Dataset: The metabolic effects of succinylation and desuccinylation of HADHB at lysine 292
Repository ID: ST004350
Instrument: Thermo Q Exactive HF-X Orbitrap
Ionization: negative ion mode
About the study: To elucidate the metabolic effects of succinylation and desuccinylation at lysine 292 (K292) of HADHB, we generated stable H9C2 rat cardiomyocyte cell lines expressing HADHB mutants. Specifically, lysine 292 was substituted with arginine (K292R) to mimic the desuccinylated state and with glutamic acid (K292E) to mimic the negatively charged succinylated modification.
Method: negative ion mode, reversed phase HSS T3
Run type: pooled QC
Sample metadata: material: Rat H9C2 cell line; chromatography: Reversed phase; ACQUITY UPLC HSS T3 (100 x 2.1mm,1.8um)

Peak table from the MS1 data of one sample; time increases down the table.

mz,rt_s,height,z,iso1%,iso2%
129.037,409,8.3e5,-,-,-
301.111,409,7.8e5,-,-,-
451.033,410,5.4e6,1,34,24
233.190,410,3.9e6,-,-,-
215.164,410,3.8e6,-,-,-
335.296,410,3.1e6,-,-,-
448.281,410,2.2e6,-,-,-
570.283,410,2.0e6,-,-,-
389.206,410,1.8e6,-,-,-
225.007,410,1.3e6,-,-,-
598.537,410,1.1e6,-,-,-
156.990,410,6.5e5,-,-,-
508.268,410,6.3e5,-,-,-
257.131,411,4.7e6,-,-,-
431.031,411,3.2e6,1,45,-
724.520,411,1.9e6,-,-,-
259.128,411,1.7e6,-,-,-
793.575,411,1.1e6,-,-,-
237.091,411,9.9e5,-,-,-
501.069,411,9.7e5,-,-,-
687.538,411,6.6e5,-,-,-
833.517,411,5.6e5,-,-,-
241.037,412,3.2e6,-,-,-
371.064,412,2.5e6,-,-,-
437.265,412,2.3e6,-,-,-
247.187,412,2.0e6,-,-,-
449.044,412,1.4e6,1,44,-
250.144,412,1.4e6,-,-,-
167.019,412,1.2e6,-,-,-
571.287,412,1.2e6,-,-,-
778.575,412,1.1e6,-,-,-
767.546,412,1.1e6,-,-,-
319.225,412,9.2e5,-,-,-
113.035,412,7.5e5,-,-,-
806.498,412,6.9e5,-,-,-
251.128,412,6.5e5,-,-,-
528.309,412,6.0e6,-,-,-
499.070,412,1.5e6,-,-,-
510.997,412,1.3e6,-,-,-
372.067,412,1.2e6,-,-,-
546.281,412,9.0e5,-,-,-
496.269,412,8.7e5,-,-,-
281.211,412,7.9e5,-,-,-
243.196,413,2.4e6,-,-,-
98.024,413,1.7e6,-,-,-
471.437,413,1.1e6,-,-,-
158.930,413,7.8e5,-,-,-
433.033,413,7.3e5,-,-,-
247.170,414,4.2e6,-,-,-
259.190,414,1.9e6,-,-,-
621.300,414,1.2e6,-,-,-
325.202,414,6.7e5,-,-,-
83.000,414,4.3e5,-,-,-
91.021,415,3.0e6,-,-,-
506.323,415,2.3e6,-,-,-
211.170,415,1.3e6,-,-,-
556.314,415,1.2e6,-,-,-
303.217,415,1.1e6,-,-,-
357.077,415,8.5e5,-,-,-
285.243,415,4.9e6,1,17,-
106.040,415,3.7e6,-,-,-
567.531,415,2.8e6,1,48,-
380.319,415,1.8e6,-,-,-
325.239,415,1.8e6,-,-,-
377.040,415,1.2e6,-,-,-
411.019,415,1.1e6,-,-,-
262.180,415,1.1e6,-,-,-
859.530,415,1.0e6,-,-,-
528.028,415,9.2e5,-,-,-
475.288,415,9.0e5,-,-,-
345.243,415,8.1e5,-,-,-
567.539,416,3.2e6,1,41,-
343.285,416,2.6e6,-,-,-
379.314,416,2.6e6,-,-,-
357.013,416,2.2e6,-,-,-
343.169,416,2.0e6,-,-,-
409.023,416,2.0e6,-,-,-
819.601,416,9.5e5,-,-,-
109.070,416,8.1e5,-,-,-
109.074,416,6.7e5,-,-,-
307.121,417,2.3e6,-,-,-
329.269,417,1.8e6,-,-,-
251.060,417,1.3e6,-,-,-
333.170,417,8.2e5,-,-,-
250.181,417,5.8e5,-,-,-
330.264,418,4.8e6,1,25,-
540.271,418,1.6e6,-,-,-
332.165,418,1.0e6,-,-,-
395.288,418,8.0e5,-,-,-
269.194,418,7.9e5,-,-,-
138.889,418,7.5e5,-,-,-
139.944,418,7.4e5,-,-,-
106.980,418,6.2e6,-,-,-
420.140,418,5.8e6,1,24,36
277.145,418,4.1e6,-,-,-
166.017,418,2.7e6,-,-,-
343.206,418,2.2e6,-,-,-
284.223,418,2.1e6,-,-,-
319.241,418,1.9e6,-,-,-
554.515,418,1.4e6,-,-,-
733.499,418,1.2e6,-,-,-
305.190,418,1.1e6,-,-,-
188.951,418,9.7e5,-,-,-
331.098,418,9.6e5,-,-,-
355.284,418,9.6e5,-,-,-
597.305,418,9.5e5,-,-,-
834.525,418,8.6e5,-,-,-
77.791,418,8.5e5,-,-,-
348.221,418,8.1e5,-,-,-
335.217,418,7.3e5,-,-,-
727.542,418,6.9e5,-,-,-
674.517,418,6.3e5,-,-,-
449.265,418,5.9e5,-,-,-
84.990,418,5.8e5,-,-,-
407.257,419,5.3e6,1,26,-
319.194,419,5.3e6,1,19,-
772.524,419,4.6e6,-,-,-
314.251,419,3.8e6,-,-,-
132.899,419,3.7e6,-,-,-
574.496,419,3.4e6,1,38,23
528.270,419,3.3e6,1,30,-
300.199,419,3.3e6,1,22,-
409.272,419,3.2e6,-,-,-
481.255,419,3.1e6,-,-,-
432.277,419,2.8e6,1,34,-
719.488,419,2.7e6,-,-,-
333.221,419,2.7e6,-,-,-
700.532,419,2.6e6,-,-,-
511.302,419,2.5e6,1,34,-
793.502,419,2.4e6,1,41,-
555.271,419,2.1e6,-,-,-
112.936,419,2.1e6,-,-,-
721.503,419,1.9e6,-,-,-
790.547,419,1.9e6,-,-,-
759.517,419,1.9e6,1,67,-
769.501,419,1.9e6,1,40,-
356.263,419,1.4e6,-,-,-
435.287,419,1.4e6,-,-,-
433.190,419,1.4e6,-,-,-
160.937,419,1.3e6,-,-,-
552.272,419,1.2e6,-,-,-
351.185,419,1.2e6,-,-,-
865.499,419,1.1e6,-,-,-
734.513,419,1.1e6,-,-,-
411.151,419,1.1e6,-,-,-
432.310,419,1.0e6,-,-,-
321.241,419,1.0e6,-,-,-
314.939,419,9.4e5,-,-,-
725.535,419,9.1e5,-,-,-
536.258,419,8.7e5,-,-,-
823.545,419,8.0e5,-,-,-
333.120,419,7.1e5,-,-,-
757.499,419,7.0e5,-,-,-
418.298,419,6.4e5,-,-,-
77.794,419,6.2e5,-,-,-
89.027,419,6.0e5,-,-,-
435.252,419,4.7e5,-,-,-
465.137,419,4.7e5,-,-,-
819.514,420,5.5e6,1,56,-
771.522,420,5.0e6,-,-,-
156.943,420,2.7e6,-,-,-
107.985,420,2.5e6,-,-,-
152.001,420,2.4e6,-,-,-
137.891,420,2.4e6,-,-,-
345.210,420,2.3e6,1,27,-
554.291,420,2.0e6,-,-,-
174.015,420,1.9e6,-,-,-
507.272,420,1.8e6,-,-,-
390.268,420,1.4e6,-,-,-
743.484,420,1.3e6,-,-,-
736.526,420,1.2e6,-,-,-
817.502,420,1.2e6,-,-,-
792.556,420,1.2e6,-,-,-
109.982,420,1.1e6,-,-,-
341.269,420,1.0e6,-,-,-
337.132,420,9.9e5,-,-,-
506.287,420,9.6e5,-,-,-
347.272,420,9.6e5,-,-,-
321.280,420,9.3e5,-,-,-
482.265,420,9.0e5,-,-,-
194.987,420,8.2e5,-,-,-
504.372,420,8.0e5,-,-,-
339.255,420,7.5e5,-,-,-
190.948,420,7.4e5,-,-,-
377.283,420,7.4e5,-,-,-
83.058,420,7.3e5,-,-,-
79.956,420,6.9e5,-,-,-
160.943,420,6.1e5,-,-,-
227.164,420,5.9e5,-,-,-
118.917,420,5.8e5,-,-,-
523.286,420,5.0e5,-,-,-
235.169,421,3.4e6,1,18,-
244.984,421,3.4e6,-,-,-
795.522,421,3.2e6,1,67,59
344.978,421,2.2e6,-,-,-
372.275,421,1.8e6,-,-,-
797.537,421,1.6e6,-,-,-
133.013,421,1.3e6,-,-,-
406.255,421,1.1e6,-,-,-
331.204,421,1.0e6,-,-,-
